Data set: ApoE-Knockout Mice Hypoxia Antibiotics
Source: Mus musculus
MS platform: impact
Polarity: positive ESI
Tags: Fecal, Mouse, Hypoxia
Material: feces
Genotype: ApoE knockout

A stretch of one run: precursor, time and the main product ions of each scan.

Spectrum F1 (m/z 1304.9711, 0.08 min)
1. 701.962 100
2. 703.962 37
3. 683.949 26
4. 1304.978 22
5. 685.949 14
6. 702.960 14
7. 711.954 12
8. 704.965 8
9. 703.894 8
10. 713.953 7
11. 622.023 6
12. 686.952 6
13. 681.943 5
14. 684.952 5
15. 724.955 5
16. 602.022 5
17. 109.999 5
18. 490.730 4
19. 447.069 4

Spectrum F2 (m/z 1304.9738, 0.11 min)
1. 701.959 100
2. 703.960 41
3. 683.948 26
4. 1304.968 22
5. 702.964 19
6. 711.950 8
7. 714.955 7
8. 701.856 6
9. 704.951 6
10. 684.936 6
11. 685.861 5
12. 685.952 5
13. 713.954 4
14. 703.066 4

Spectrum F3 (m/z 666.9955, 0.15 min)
1. 622.027 100
2. 540.008 30
3. 623.022 19
4. 602.023 13
5. 582.026 12
6. 621.918 10
7. 563.003 10
8. 513.314 9
9. 500.229 8
10. 627.974 8
11. 400.273 8
12. 448.835 8
13. 628.997 8
14. 208.979 7
15. 217.846 7
16. 288.952 7
17. 290.939 7
18. 393.966 7
19. 624.031 7
20. 415.966 7
21. 619.083 7
22. 639.003 6

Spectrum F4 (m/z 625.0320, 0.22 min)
1. 622.028 100
2. 623.031 38
3. 540.005 16
4. 477.989 8
5. 558.017 5
6. 455.987 4
7. 415.971 4
8. 393.970 4
9. 475.993 4

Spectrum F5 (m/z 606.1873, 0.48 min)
1. 172.072 100
2. 348.103 88
3. 349.107 15
4. 128.045 12
5. 217.119 10
6. 126.078 8
7. 141.018 6
8. 173.076 6
9. 159.029 6
10. 113.023 5
11. 126.056 4

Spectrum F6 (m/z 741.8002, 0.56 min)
1. 274.092 100
2. 167.032 33
3. 121.030 27
4. 204.086 26
5. 228.135 22
6. 292.104 21
7. 534.241 20
8. 197.044 15
9. 275.097 14
10. 138.054 14
11. 200.139 14
12. 126.053 14
13. 536.263 14
14. 535.261 13
15. 171.074 13
16. 256.082 12
17. 168.068 11
18. 166.050 11
19. 214.073 11
20. 516.230 10
21. 232.077 10
22. 495.179 10

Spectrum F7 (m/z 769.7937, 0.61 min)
1. 274.090 100
2. 405.198 78
3. 204.087 56
4. 197.045 49
5. 591.263 46
6. 167.033 46
7. 292.102 39
8. 186.077 27
9. 138.056 26
10. 126.052 23
11. 179.035 21
12. 199.108 19
13. 366.136 18
14. 387.182 18
15. 214.071 18
16. 472.203 17
17. 256.081 16
18. 436.188 16
19. 657.242 16
20. 454.190 14
21. 385.173 14
22. 406.199 14

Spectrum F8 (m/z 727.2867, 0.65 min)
1. 274.091 100
2. 204.087 36
3. 292.102 28
4. 197.044 27
5. 167.034 26
6. 186.075 21
7. 121.029 20
8. 506.246 20
9. 256.080 19
10. 300.118 19
11. 215.055 16
12. 399.189 16
13. 275.095 14
14. 179.031 14
15. 126.054 13
16. 318.126 12
17. 138.056 11
18. 196.061 11
19. 371.191 11
20. 232.083 10
21. 272.157 9
22. 507.242 8

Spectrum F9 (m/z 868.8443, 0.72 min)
1. 274.092 100
2. 292.101 36
3. 789.367 34
4. 573.249 30
5. 256.079 26
6. 217.117 25
7. 555.241 24
8. 204.086 23
9. 197.043 20
10. 275.094 20
11. 167.035 19
12. 603.295 18
13. 186.076 17
14. 215.056 15
15. 138.053 14
16. 232.084 13
17. 369.176 13
18. 199.107 13
19. 574.254 13
20. 187.077 12
21. 366.139 12
22. 179.034 12

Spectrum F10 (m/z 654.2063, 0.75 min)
1. 274.092 100
2. 563.165 50
3. 420.056 50
4. 189.087 47
5. 167.035 42
6. 214.069 36
7. 316.061 36
8. 172.070 36
9. 334.071 36
10. 258.008 34
11. 446.081 33
12. 144.065 30
13. 121.028 29
14. 126.054 27
15. 179.034 27
16. 416.075 26
17. 151.040 26
18. 348.103 24
19. 197.044 23
20. 292.102 23
21. 276.012 22
22. 204.089 22

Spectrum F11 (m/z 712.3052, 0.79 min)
1. 274.092 100
2. 679.360 60
3. 167.034 44
4. 476.281 42
5. 292.100 27
6. 197.046 27
7. 680.364 25
8. 186.075 23
9. 275.094 18
10. 179.033 17
11. 121.028 16
12. 477.282 15
13. 214.073 15
14. 196.060 15
15. 126.055 14
16. 138.055 14
17. 256.082 13
18. 215.056 12
19. 232.079 11
20. 151.037 11
21. 681.360 10
22. 259.139 10

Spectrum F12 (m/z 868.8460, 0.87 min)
1. 274.092 100
2. 292.102 33
3. 167.034 24
4. 789.359 20
5. 555.238 19
6. 573.250 19
7. 603.297 15
8. 217.118 14
9. 197.044 14
10. 790.361 13
11. 204.087 12
12. 275.095 12
13. 256.081 10
14. 186.075 9
15. 214.070 8
16. 196.061 8
17. 138.054 7
18. 556.244 7
19. 179.036 7
20. 121.028 7
21. 215.053 7
22. 369.176 6

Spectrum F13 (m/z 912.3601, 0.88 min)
1. 274.091 100
2. 292.102 36
3. 876.392 31
4. 660.280 28
5. 204.086 23
6. 197.043 21
7. 167.033 19
8. 275.095 16
9. 642.274 16
10. 186.075 14
11. 256.081 14
12. 877.393 11
13. 661.287 9
14. 138.056 8
15. 121.029 8
16. 179.036 8
17. 215.056 8
18. 199.105 8
19. 232.082 7
20. 196.061 7
21. 150.054 7
22. 217.118 6

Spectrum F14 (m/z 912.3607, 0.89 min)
1. 274.092 100
2. 292.102 30
3. 876.395 22
4. 660.281 22
5. 167.034 17
6. 197.045 16
7. 275.093 14
8. 877.393 13
9. 186.077 13
10. 204.087 12
11. 642.270 10
12. 256.082 9
13. 196.062 8
14. 603.298 8
15. 215.057 7
16. 179.032 7
17. 369.176 6
18. 624.253 6
19. 661.287 6
20. 643.278 5
21. 232.082 5
22. 144.064 5

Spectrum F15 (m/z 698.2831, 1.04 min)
1. 274.092 100
2. 204.087 39
3. 234.110 37
4. 167.034 34
5. 197.045 29
6. 292.103 26
7. 186.076 24
8. 215.053 22
9. 126.054 20
10. 275.099 19
11. 448.240 18
12. 196.059 17
13. 214.070 17
14. 179.035 16
15. 217.082 14
16. 366.144 13
17. 138.057 12
18. 150.056 12
19. 166.053 11
20. 449.242 11
21. 216.102 10
22. 232.084 10

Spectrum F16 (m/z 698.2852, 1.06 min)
1. 274.090 100
2. 204.084 42
3. 292.100 39
4. 234.104 36
5. 167.035 29
6. 197.046 26
7. 366.140 25
8. 275.096 23
9. 622.024 21
10. 430.225 18
11. 186.077 18
12. 329.185 17
13. 121.023 16
14. 196.056 16
15. 448.237 15
16. 214.071 15
17. 232.079 15
18. 168.066 15
19. 184.055 14
20. 215.138 14
21. 151.039 14
22. 150.052 13

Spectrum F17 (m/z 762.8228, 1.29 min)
1. 274.093 100
2. 577.314 46
3. 292.102 43
4. 197.044 35
5. 204.084 31
6. 214.075 28
7. 275.095 27
8. 167.034 25
9. 578.328 24
10. 196.059 23
11. 343.161 23
12. 186.079 18
13. 256.082 18
14. 179.033 18
15. 270.144 18
16. 371.189 17
17. 270.122 17
18. 232.084 15
19. 559.302 13
20. 215.048 12
21. 260.123 12
22. 126.058 11

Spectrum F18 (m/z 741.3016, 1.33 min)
1. 274.092 100
2. 534.279 53
3. 292.104 29
4. 189.084 25
5. 602.025 24
6. 197.043 23
7. 204.085 20
8. 229.118 18
9. 270.144 18
10. 677.961 17
11. 205.094 17
12. 144.065 16
13. 695.977 15
14. 167.033 15
15. 316.110 15
16. 553.167 15
17. 721.951 15
18. 179.036 14
19. 182.047 14
20. 121.030 13
21. 219.135 13
22. 168.051 13

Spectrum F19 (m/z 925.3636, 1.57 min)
1. 324.137 100
2. 534.277 62
3. 307.110 46
4. 204.088 42
5. 274.092 36
6. 325.141 33
7. 368.126 28
8. 495.182 28
9. 535.280 24
10. 292.102 24
11. 174.059 19
12. 175.087 19
13. 106.067 15
14. 160.043 14
15. 306.163 13
16. 189.087 13
17. 279.118 12
18. 186.076 11
19. 189.070 11
20. 308.114 11
21. 191.084 11
22. 209.092 10

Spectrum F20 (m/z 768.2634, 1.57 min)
1. 274.091 100
2. 396.145 71
3. 204.088 60
4. 292.101 60
5. 186.076 50
6. 144.064 45
7. 324.137 41
8. 167.032 40
9. 197.042 35
10. 544.167 32
11. 477.164 30
12. 138.055 30
13. 275.095 30
14. 588.197 28
15. 179.034 28
16. 589.201 27
17. 397.084 25
18. 427.088 23
19. 160.044 23
20. 229.119 23
21. 215.055 23
22. 428.097 23

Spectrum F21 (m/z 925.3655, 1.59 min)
1. 324.137 100
2. 274.093 50
3. 204.087 45
4. 307.108 43
5. 534.277 39
6. 292.101 35
7. 174.059 30
8. 368.128 28
9. 325.140 27
10. 186.076 24
11. 106.064 23
12. 306.163 21
13. 229.121 20
14. 175.086 19
15. 138.056 18
16. 279.117 16
17. 495.181 16
18. 399.188 14
19. 366.141 13
20. 126.055 13
21. 160.045 11
22. 168.068 11

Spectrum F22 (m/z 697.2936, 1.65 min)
1. 274.091 100
2. 167.033 33
3. 204.087 31
4. 292.101 25
5. 197.045 18
6. 179.034 18
7. 449.205 16
8. 428.249 16
9. 275.095 15
10. 196.059 15
11. 446.259 14
12. 186.077 14
13. 256.079 12
14. 247.110 12
15. 232.081 11
16. 214.070 11
17. 121.028 10
18. 138.055 10
19. 219.134 9
20. 334.143 9
21. 228.133 9
22. 168.067 9

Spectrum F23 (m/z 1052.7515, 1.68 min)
1. 274.091 100
2. 204.086 33
3. 292.102 21
4. 197.045 19
5. 167.033 18
6. 186.077 15
7. 324.135 14
8. 495.181 13
9. 256.082 11
10. 293.106 11
11. 138.056 11
12. 366.138 10
13. 168.067 9
14. 126.053 9
15. 657.227 8
16. 367.141 8
17. 121.029 7
18. 179.036 7
19. 275.095 7
20. 368.128 7
21. 449.209 6
22. 215.055 5

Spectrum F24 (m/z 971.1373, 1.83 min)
1. 622.029 100
2. 350.116 35
3. 106.065 23
4. 192.048 17
5. 174.055 14
6. 160.043 12
7. 623.031 11
8. 333.088 4
9. 351.119 4

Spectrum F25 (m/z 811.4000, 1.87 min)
1. 274.091 100
2. 204.087 70
3. 186.076 45
4. 126.055 32
5. 215.139 31
6. 292.103 30
7. 751.434 28
8. 138.054 24
9. 167.034 24
10. 197.044 21
11. 144.066 20
12. 275.095 17
13. 211.144 17
14. 121.028 16
15. 168.065 13
16. 256.081 13
17. 179.034 12
18. 650.387 12
19. 308.197 12
20. 183.149 12
21. 752.440 11
22. 215.054 11

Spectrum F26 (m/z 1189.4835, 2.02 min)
1. 462.267 100
2. 480.277 64
3. 498.287 57
4. 463.269 25
5. 481.280 18
6. 499.290 17
7. 478.262 16
8. 516.297 14
9. 337.253 13
10. 1013.576 11
11. 1031.585 11
12. 514.281 10
13. 460.252 8
14. 1111.542 7
15. 496.273 6
16. 1032.595 6
17. 1014.579 6
18. 464.268 6
19. 1029.572 6
20. 479.267 5
21. 500.290 5
22. 482.278 4

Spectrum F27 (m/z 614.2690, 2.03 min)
1. 462.266 100
2. 337.251 41
3. 463.268 30
4. 480.276 14
5. 319.240 13
6. 338.255 10
7. 227.141 9
8. 208.064 9
9. 126.022 9
10. 464.267 9
11. 481.277 5

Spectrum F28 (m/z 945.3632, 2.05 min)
1. 160.043 100
2. 350.116 41
3. 462.267 29
4. 191.081 12
5. 480.275 12
6. 463.269 9
7. 351.118 9
8. 161.045 6
9. 498.286 6
10. 337.251 6

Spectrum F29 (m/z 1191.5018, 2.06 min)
1. 462.266 100
2. 480.277 57
3. 498.287 55
4. 463.270 31
5. 481.279 20
6. 499.290 15
7. 516.297 15
8. 1031.589 12
9. 1013.579 11
10. 337.251 10
11. 1111.541 9
12. 1032.588 7
13. 464.264 7
14. 1014.578 7
15. 517.300 5
16. 482.276 5
17. 500.287 4

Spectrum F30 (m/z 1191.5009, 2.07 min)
1. 480.277 100
2. 462.266 93
3. 498.287 66
4. 463.270 32
5. 481.280 28
6. 499.290 22
7. 516.298 16
8. 1013.579 15
9. 337.252 15
10. 1031.586 11
11. 1111.544 9
12. 1032.591 8
13. 464.264 7
14. 517.302 7
15. 1014.580 7
16. 500.289 7
17. 482.277 6
18. 1112.543 6
19. 1033.585 5
20. 1093.532 5
21. 1015.578 4
22. 1113.537 4

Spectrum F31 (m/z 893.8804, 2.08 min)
1. 462.266 100
2. 480.276 70
3. 337.250 32
4. 463.269 26
5. 498.286 24
6. 481.279 18
7. 126.022 13
8. 464.269 12
9. 319.239 10
10. 338.255 9
11. 476.249 9
12. 482.270 8
13. 199.147 6
14. 516.297 6
15. 147.115 6
16. 365.193 5
17. 299.138 5
18. 208.067 5
19. 228.148 5
20. 320.246 4
21. 496.276 4
22. 494.256 4

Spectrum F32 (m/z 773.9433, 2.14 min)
1. 480.276 100
2. 126.022 71
3. 462.265 62
4. 337.252 38
5. 481.280 28
6. 355.262 25
7. 463.268 20
8. 498.286 17
9. 482.278 12
10. 338.255 10
11. 319.242 9
12. 208.065 9
13. 159.117 7
14. 356.264 7
15. 161.133 5
16. 314.143 5
17. 309.257 5
18. 499.292 4
19. 464.264 4
20. 450.264 4

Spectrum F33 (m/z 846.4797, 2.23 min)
1. 462.266 100
2. 480.277 30
3. 463.269 29
4. 337.251 27
5. 267.173 14
6. 498.287 13
7. 464.269 10
8. 319.242 8
9. 331.190 8
10. 481.279 7
11. 338.254 6
12. 126.023 4
13. 285.185 4
14. 227.142 4

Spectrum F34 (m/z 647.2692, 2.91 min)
1. 299.140 100
2. 647.268 22
3. 190.085 20
4. 205.095 15
5. 187.087 14
6. 300.139 14
7. 442.160 13
8. 443.177 13
9. 327.129 13
10. 441.165 13
11. 273.121 12
12. 298.101 12
13. 301.118 12
14. 149.096 11
15. 391.277 10
16. 267.196 10
17. 381.133 10
18. 329.155 10
19. 239.127 9
20. 281.125 9
21. 286.130 9
22. 297.058 9

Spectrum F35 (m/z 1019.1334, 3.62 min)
1. 496.339 100
2. 104.107 58
3. 184.074 56
4. 497.343 25
5. 1019.130 16
6. 653.356 12
7. 550.260 11
8. 478.330 11
9. 519.325 8
10. 518.318 5
11. 654.362 5
12. 498.346 4

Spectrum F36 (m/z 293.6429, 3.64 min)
1. 256.004 100
2. 214.940 72
3. 196.929 70
4. 274.013 56
5. 237.992 56
6. 252.955 41
7. 232.951 36
8. 178.919 26
9. 104.108 25
10. 170.913 25
11. 226.942 22
12. 270.966 21
13. 184.072 20
14. 229.987 18
15. 240.957 17
16. 102.093 15
17. 86.094 14
18. 164.984 14
19. 244.953 13
20. 206.931 13
21. 257.007 12
22. 188.928 12

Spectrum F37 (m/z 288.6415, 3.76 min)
1. 256.001 100
2. 214.941 93
3. 237.991 75
4. 184.074 71
5. 104.108 62
6. 188.926 60
7. 125.001 60
8. 252.954 55
9. 196.930 49
10. 232.949 35
11. 274.011 32
12. 240.098 31
13. 270.969 31
14. 170.914 30
15. 178.918 27
16. 198.113 25
17. 206.932 22
18. 240.013 21
19. 235.997 17
20. 240.954 17
21. 164.985 15
22. 166.060 15

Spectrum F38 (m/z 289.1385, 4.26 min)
1. 180.081 100
2. 213.955 30
3. 188.925 29
4. 170.913 19
5. 181.086 18
6. 211.940 17
7. 190.962 13
8. 195.947 11
9. 226.938 10
10. 244.954 10
11. 206.937 8
12. 269.300 8
13. 164.983 7
14. 195.089 7
15. 211.966 7
16. 196.097 7
17. 136.931 6
18. 271.125 6
19. 231.973 6
20. 272.127 6
21. 180.910 6
22. 152.903 5

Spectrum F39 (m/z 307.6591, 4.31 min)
1. 256.004 100
2. 214.940 73
3. 237.992 58
4. 274.013 39
5. 252.958 34
6. 196.928 27
7. 232.950 25
8. 104.106 19
9. 270.967 18
10. 170.916 18
11. 184.073 18
12. 188.924 16
13. 178.921 16
14. 222.946 13
15. 212.947 12
16. 206.934 12
17. 240.955 11
18. 128.960 11
19. 268.970 9
20. 180.909 9
21. 257.006 8
22. 181.024 8

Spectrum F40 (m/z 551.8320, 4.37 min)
1. 184.073 100
2. 185.076 11
3. 506.364 4

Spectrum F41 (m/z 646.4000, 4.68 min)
1. 469.364 100
2. 470.367 36
3. 199.022 12
4. 471.372 7
5. 646.398 7
6. 165.092 4

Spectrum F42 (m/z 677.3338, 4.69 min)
1. 483.291 100
2. 501.298 43
3. 484.294 38
4. 481.277 35
5. 485.293 24
6. 519.312 22
7. 319.027 18
8. 515.281 18
9. 395.043 17
10. 502.303 17
11. 479.264 17
12. 237.020 15
13. 165.090 15
14. 184.075 14
15. 255.029 13
16. 337.033 13
17. 543.312 13
18. 482.283 13
19. 349.030 12
20. 499.292 11
21. 533.291 11
22. 583.307 11

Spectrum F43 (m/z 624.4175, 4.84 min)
1. 622.028 100
2. 165.091 67
3. 540.007 14
4. 166.094 8
5. 477.989 7
6. 558.016 6
7. 393.970 4

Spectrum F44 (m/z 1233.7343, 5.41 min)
1. 366.140 100
2. 186.077 59
3. 204.087 54
4. 367.148 34
5. 187.077 16
6. 368.146 13
7. 782.563 13
8. 763.327 10
9. 544.499 9
10. 369.151 8
11. 205.090 7
12. 367.086 7
13. 217.044 7
14. 724.487 7
15. 545.482 7
16. 809.590 6
17. 205.052 6
18. 126.075 6
19. 96.048 6
20. 256.084 5
21. 496.331 5
22. 526.488 5

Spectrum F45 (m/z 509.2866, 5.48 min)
1. 509.285 100
2. 258.075 11
3. 367.196 10
4. 254.242 9
5. 177.092 7
6. 264.266 7
7. 257.075 6
8. 271.074 6
9. 111.083 6
10. 377.105 6
11. 149.115 6
12. 219.073 6
13. 231.082 6
14. 133.104 6
15. 491.269 6
16. 272.096 5
17. 184.077 5
18. 159.111 5
19. 175.074 5
20. 367.248 5
21. 236.238 5
22. 374.223 5

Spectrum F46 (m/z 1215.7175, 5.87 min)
1. 366.140 100
2. 204.087 66
3. 186.076 48
4. 367.145 29
5. 168.065 15
6. 508.474 11
7. 184.072 11
8. 368.146 11
9. 187.080 10
10. 146.984 9
11. 832.561 7
12. 144.068 6
13. 490.460 6
14. 366.062 6
15. 139.058 6
16. 227.143 6
17. 724.493 6
18. 205.088 5
19. 509.466 5
20. 782.574 5
21. 833.594 5
22. 1197.733 5

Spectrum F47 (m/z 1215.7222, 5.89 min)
1. 366.140 100
2. 186.076 55
3. 204.087 49
4. 144.067 18
5. 782.563 17
6. 367.140 15
7. 146.071 11
8. 168.060 10
9. 369.132 10
10. 127.055 10
11. 222.102 10
12. 423.138 9
13. 264.255 8
14. 832.591 8
15. 184.078 8
16. 255.230 8
17. 728.415 8
18. 508.474 8
19. 739.484 8
20. 723.492 7
21. 783.587 7
22. 785.584 7

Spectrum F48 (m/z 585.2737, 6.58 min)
1. 299.139 100
2. 300.144 29
3. 271.144 14
4. 282.281 5
5. 566.541 5
6. 286.131 5
7. 213.105 4
8. 558.019 4
9. 227.124 4
10. 257.130 4
11. 301.139 4

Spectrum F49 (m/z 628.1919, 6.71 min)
1. 355.068 100
2. 223.062 63
3. 331.100 50
4. 299.060 45
5. 285.009 35
6. 225.042 33
7. 359.028 29
8. 356.067 26
9. 224.062 25
10. 373.074 25
11. 357.066 22
12. 303.018 22
13. 429.086 20
14. 286.010 19
15. 226.045 17
16. 268.976 17
17. 227.024 16
18. 167.055 16
19. 332.110 16
20. 300.060 15
21. 360.027 15
22. 371.099 15

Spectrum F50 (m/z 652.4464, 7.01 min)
1. 218.154 100
2. 435.299 82
3. 436.300 31
4. 184.073 25
5. 264.269 15
6. 219.157 13
7. 437.311 10
8. 634.638 8
9. 311.296 8
10. 176.108 7
11. 178.118 7
12. 218.116 6
13. 562.863 6
14. 399.358 6
15. 436.223 6
16. 223.148 6
17. 314.292 6
18. 119.085 6
19. 120.099 6
20. 292.242 5
21. 172.015 5
22. 269.300 5

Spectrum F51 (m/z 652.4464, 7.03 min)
1. 435.299 100
2. 218.153 93
3. 436.304 39
4. 219.158 20
5. 437.308 13
6. 264.268 9
7. 184.071 7

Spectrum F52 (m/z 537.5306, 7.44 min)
1. 282.279 100
2. 299.307 20
3. 264.269 15
4. 281.297 12
5. 283.283 11
6. 300.302 9
7. 310.307 8
8. 502.245 7
9. 252.252 6
10. 254.245 6
11. 268.291 6
12. 299.283 6
13. 537.530 6
14. 363.184 6
15. 219.207 5
16. 282.208 4

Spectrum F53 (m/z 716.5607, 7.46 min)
1. 264.270 100
2. 265.269 24
3. 252.268 20
4. 184.077 15
5. 283.282 14
6. 282.278 13
7. 519.497 12
8. 253.267 8
9. 518.492 8
10. 264.211 6
11. 507.484 6
12. 536.496 5
13. 506.497 5
14. 265.232 5
15. 247.241 5
16. 520.495 5
17. 179.155 4
18. 263.818 4
19. 698.550 4
20. 268.279 4
21. 378.278 4
22. 713.455 4

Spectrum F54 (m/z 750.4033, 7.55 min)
1. 709.381 100
2. 711.379 51
3. 710.383 51
4. 184.074 18
5. 712.380 17
6. 146.984 11
7. 164.009 11
8. 713.390 8
9. 711.311 8
10. 748.491 7
11. 395.262 6
12. 164.997 6
13. 710.264 6
14. 79.046 6
15. 173.148 6
16. 279.274 6
17. 281.246 6
18. 474.332 6
19. 707.489 6
20. 709.007 6
21. 610.922 5
22. 641.405 5

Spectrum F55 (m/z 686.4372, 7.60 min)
1. 686.441 100
2. 282.280 11
3. 666.461 8
4. 610.400 7
5. 120.089 6
6. 298.271 6
7. 667.225 6
8. 264.275 6
9. 649.666 6
10. 668.794 6
11. 676.376 6
12. 117.087 6
13. 221.186 6
14. 456.738 5
15. 683.536 5
16. 550.490 5
17. 683.480 5
18. 553.329 4
19. 666.639 4

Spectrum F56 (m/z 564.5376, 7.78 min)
1. 264.268 100
2. 265.272 31
3. 282.278 29
4. 310.307 24
5. 252.270 13
6. 121.100 9
7. 217.124 8
8. 292.302 8
9. 149.137 7
10. 281.306 6
11. 283.284 6
12. 157.103 6
13. 205.197 6
14. 284.257 6
15. 268.281 6
16. 312.305 6
17. 546.527 5
18. 300.285 4

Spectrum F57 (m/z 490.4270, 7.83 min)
1. 207.101 100
2. 165.089 61
3. 208.105 23
4. 153.087 15
5. 207.062 15
6. 149.098 13
7. 109.107 9
8. 97.101 8
9. 321.138 7
10. 431.397 6
11. 93.068 6
12. 166.094 6
13. 111.106 6
14. 161.114 6
15. 135.079 5
16. 83.087 5
17. 95.048 5
18. 147.084 5
19. 208.169 5
20. 203.156 5
21. 209.105 5
22. 473.397 4
